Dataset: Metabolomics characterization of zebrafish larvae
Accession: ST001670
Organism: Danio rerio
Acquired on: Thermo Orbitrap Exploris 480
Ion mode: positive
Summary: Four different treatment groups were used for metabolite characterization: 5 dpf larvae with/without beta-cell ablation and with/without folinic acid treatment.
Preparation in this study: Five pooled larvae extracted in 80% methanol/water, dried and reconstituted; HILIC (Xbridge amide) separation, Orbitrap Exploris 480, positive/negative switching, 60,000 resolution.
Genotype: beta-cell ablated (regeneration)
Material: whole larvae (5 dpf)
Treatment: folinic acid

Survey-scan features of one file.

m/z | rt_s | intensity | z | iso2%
417.278 | 174 | 6.1e5 | 1 | -
524.300 | 174 | 3.3e5 | - | -
363.268 | 174 | 2.2e5 | - | -
196.097 | 174 | 2.2e5 | - | -
628.405 | 174 | 2.0e5 | - | -
385.306 | 174 | 1.4e5 | - | -
566.308 | 174 | 1.4e5 | - | -
381.276 | 174 | 1.3e5 | - | -
237.123 | 174 | 1.3e5 | - | -
259.202 | 174 | 1.2e5 | - | -
230.140 | 174 | 1.2e5 | - | -
366.250 | 174 | 1.2e5 | - | -
420.158 | 174 | 1.1e5 | - | -
387.321 | 174 | 1.1e5 | - | -
564.307 | 174 | 1.0e5 | - | -
315.264 | 174 | 9.3e4 | - | -
320.106 | 175 | 1.9e5 | - | -
467.302 | 175 | 1.8e5 | - | -
304.300 | 175 | 1.8e5 | - | -
395.295 | 175 | 1.5e5 | - | -
270.155 | 175 | 1.2e5 | - | -
346.311 | 175 | 1.1e5 | - | -
316.248 | 175 | 9.8e4 | - | -
156.077 | 175 | 9.0e4 | - | -
628.538 | 175 | 3.6e5 | - | -
763.532 | 175 | 2.1e5 | - | -
393.152 | 175 | 1.7e5 | - | -
310.131 | 175 | 1.6e5 | - | -
165.051 | 175 | 1.6e5 | - | -
277.158 | 175 | 1.2e5 | - | -
382.259 | 175 | 1.0e5 | - | -
465.286 | 175 | 1.0e5 | 2 | -
285.298 | 175 | 9.2e4 | - | -
140.002 | 175 | 8.2e4 | - | -
94.065 | 175 | 7.8e4 | - | -
317.305 | 176 | 3.0e5 | 1 | -
377.284 | 176 | 1.2e5 | - | -
423.275 | 176 | 1.2e5 | - | -
334.332 | 176 | 1.1e5 | - | -
445.288 | 176 | 1.1e5 | - | -
379.249 | 176 | 9.3e4 | - | -
432.134 | 177 | 2.8e5 | 1 | -
245.186 | 177 | 1.9e5 | - | -
310.311 | 177 | 1.9e5 | - | -
197.092 | 177 | 1.8e5 | - | -
652.412 | 177 | 1.4e5 | 1 | -
399.246 | 177 | 1.3e5 | 2 | -
89.107 | 177 | 1.1e5 | - | -
401.262 | 177 | 1.1e5 | - | -
238.094 | 177 | 9.3e4 | - | -
564.359 | 177 | 2.4e5 | 1 | -
608.386 | 177 | 2.0e5 | 1 | -
330.337 | 177 | 1.9e5 | 1 | -
191.091 | 177 | 1.5e5 | - | -
421.259 | 177 | 1.2e5 | 2 | -
443.273 | 177 | 1.2e5 | 2 | -
736.432 | 177 | 1.1e5 | 1 | -
696.438 | 177 | 9.0e4 | - | -
377.233 | 177 | 8.2e4 | - | -
692.407 | 178 | 1.3e5 | 1 | -
85.076 | 180 | 7.5e5 | - | -
316.212 | 180 | 3.0e5 | 1 | -
648.380 | 180 | 1.5e5 | 1 | -
295.165 | 180 | 1.1e5 | - | -
476.307 | 180 | 3.4e5 | 1 | -
850.560 | 180 | 1.8e5 | 1 | -
181.029 | 180 | 1.2e5 | - | -
263.142 | 181 | 2.3e5 | 1 | -
788.547 | 181 | 2.2e5 | 1 | -
604.355 | 181 | 1.9e5 | 1 | -
181.069 | 181 | 1.8e5 | - | -
302.086 | 181 | 1.6e5 | - | -
321.156 | 181 | 1.1e5 | - | -
252.109 | 181 | 8.6e4 | - | -
746.533 | 182 | 5.1e5 | 1 | 11
560.328 | 182 | 1.7e5 | 1 | -
578.523 | 182 | 9.9e4 | - | -
336.326 | 182 | 9.7e4 | - | -
184.133 | 182 | 8.9e4 | - | -
604.538 | 182 | 8.1e4 | - | -
432.280 | 182 | 4.1e5 | 1 | -
334.059 | 182 | 1.3e5 | - | -
383.331 | 182 | 1.2e5 | - | -
790.521 | 182 | 1.1e5 | - | -
880.591 | 183 | 2.7e5 | 1 | -
854.576 | 183 | 2.0e5 | 1 | -
816.538 | 183 | 1.3e5 | - | -
302.207 | 183 | 7.7e4 | - | -
242.092 | 184 | 9.0e4 | - | -
389.258 | 184 | 8.2e4 | - | -
603.535 | 184 | 1.9e5 | - | -
274.274 | 185 | 3.5e5 | 1 | -
524.452 | 185 | 1.2e5 | 1 | -
296.215 | 185 | 8.3e4 | - | -
388.254 | 186 | 4.9e5 | - | -
480.426 | 186 | 1.8e5 | 1 | -
327.201 | 186 | 1.4e5 | - | -
344.228 | 186 | 5.9e5 | - | -
97.040 | 186 | 1.7e5 | - | -
704.487 | 186 | 9.4e4 | 1 | -
631.194 | 188 | 1.5e5 | 1 | -
387.112 | 188 | 1.1e5 | - | -
87.625 | 189 | 1.4e5 | - | -
748.476 | 189 | 1.0e5 | 1 | -
355.070 | 189 | 9.5e4 | - | -
472.275 | 189 | 9.1e4 | - | -
190.064 | 190 | 4.6e5 | - | -
283.175 | 190 | 4.5e5 | 1 | -
436.400 | 190 | 4.3e5 | 1 | -
371.101 | 190 | 1.8e5 | 1 | 20
678.471 | 190 | 1.5e5 | - | -
346.234 | 190 | 1.4e5 | - | -
870.564 | 190 | 1.3e5 | 1 | -
469.400 | 190 | 1.1e5 | - | -
620.429 | 190 | 8.6e4 | 1 | -
393.377 | 191 | 3.2e5 | - | -
419.373 | 191 | 1.9e5 | 1 | -
732.481 | 191 | 1.3e5 | 1 | -
223.064 | 191 | 9.3e4 | - | -
420.405 | 191 | 1.8e5 | 1 | -
397.329 | 192 | 1.6e5 | - | -
270.191 | 195 | 1.0e5 | - | -
217.155 | 195 | 7.9e4 | - | -
301.205 | 195 | 1.4e5 | - | -
284.207 | 196 | 2.2e5 | - | -
217.105 | 197 | 7.4e5 | - | -
196.126 | 197 | 6.5e5 | - | -
872.580 | 197 | 1.9e5 | - | -
89.071 | 197 | 9.7e4 | - | -
455.393 | 197 | 9.2e4 | - | -
888.648 | 197 | 7.7e4 | - | -
240.181 | 198 | 5.5e5 | - | -
85.076 | 198 | 2.1e5 | - | -
444.388 | 198 | 8.9e4 | - | -
446.375 | 199 | 8.1e4 | 1 | -
112.051 | 200 | 8.1e4 | - | -
864.575 | 201 | 4.4e5 | 1 | 20
898.596 | 201 | 4.3e5 | 1 | -
240.152 | 201 | 3.5e5 | - | -
261.131 | 201 | 3.3e5 | - | -
454.389 | 201 | 3.1e5 | - | -
443.385 | 201 | 2.9e5 | - | -
414.358 | 201 | 2.1e5 | - | -
87.625 | 201 | 1.9e5 | - | -
177.112 | 201 | 1.5e5 | - | -
830.557 | 201 | 1.4e5 | - | -
840.569 | 201 | 1.4e5 | 1 | -
538.468 | 201 | 1.2e5 | 1 | -
816.641 | 201 | 1.0e5 | - | -
305.157 | 201 | 1.0e5 | - | -
233.079 | 201 | 1.0e5 | - | -
873.584 | 201 | 9.6e4 | - | -
810.598 | 201 | 9.2e4 | - | -
213.153 | 201 | 9.0e4 | - | -
778.571 | 201 | 8.7e4 | - | -
805.543 | 201 | 8.6e4 | - | -
582.494 | 201 | 8.0e4 | - | -
762.491 | 202 | 1.1e5 | - | -
747.573 | 202 | 9.9e4 | - | -
568.318 | 202 | 7.8e4 | - | -
129.066 | 203 | 1.3e5 | - | -
226.165 | 204 | 1.9e5 | - | -
494.442 | 204 | 1.8e5 | - | -
101.071 | 204 | 1.7e5 | - | -
664.456 | 204 | 1.6e5 | 1 | -
471.416 | 204 | 1.3e5 | 1 | -
227.175 | 204 | 1.1e5 | - | -
99.055 | 204 | 1.1e5 | - | -
216.087 | 205 | 3.8e5 | - | -
746.570 | 205 | 2.0e5 | - | -
794.595 | 205 | 1.2e5 | - | -
442.389 | 205 | 1.1e5 | - | -
777.511 | 205 | 8.5e4 | - | -
856.547 | 206 | 1.1e5 | 1 | -
89.060 | 207 | 3.0e5 | - | -
148.039 | 208 | 2.5e5 | - | -
746.499 | 208 | 1.5e5 | 1 | -
133.086 | 208 | 1.4e5 | - | -
458.807 | 208 | 1.2e5 | 2 | -
196.154 | 208 | 1.1e5 | - | -
364.100 | 208 | 1.1e5 | - | -
882.608 | 208 | 8.7e4 | - | -
790.560 | 208 | 6.9e5 | 1 | 13
621.311 | 208 | 2.5e5 | 1 | -
800.522 | 208 | 2.0e5 | 1 | -
776.507 | 208 | 1.9e5 | - | -
605.551 | 208 | 1.9e5 | 1 | -
569.313 | 208 | 1.8e5 | 2 | -
194.057 | 208 | 1.7e5 | - | -
318.181 | 208 | 1.3e5 | - | -
639.341 | 208 | 1.3e5 | 1 | -
391.285 | 208 | 8.5e4 | - | -
87.736 | 208 | 8.4e4 | - | -
197.127 | 208 | 8.0e4 | - | -
222.062 | 208 | 7.8e4 | - | -
433.389 | 209 | 4.5e5 | 1 | -
173.078 | 209 | 4.2e5 | - | -
247.166 | 209 | 1.2e5 | - | -
185.038 | 209 | 9.7e4 | - | -
108.056 | 210 | 6.0e5 | - | -
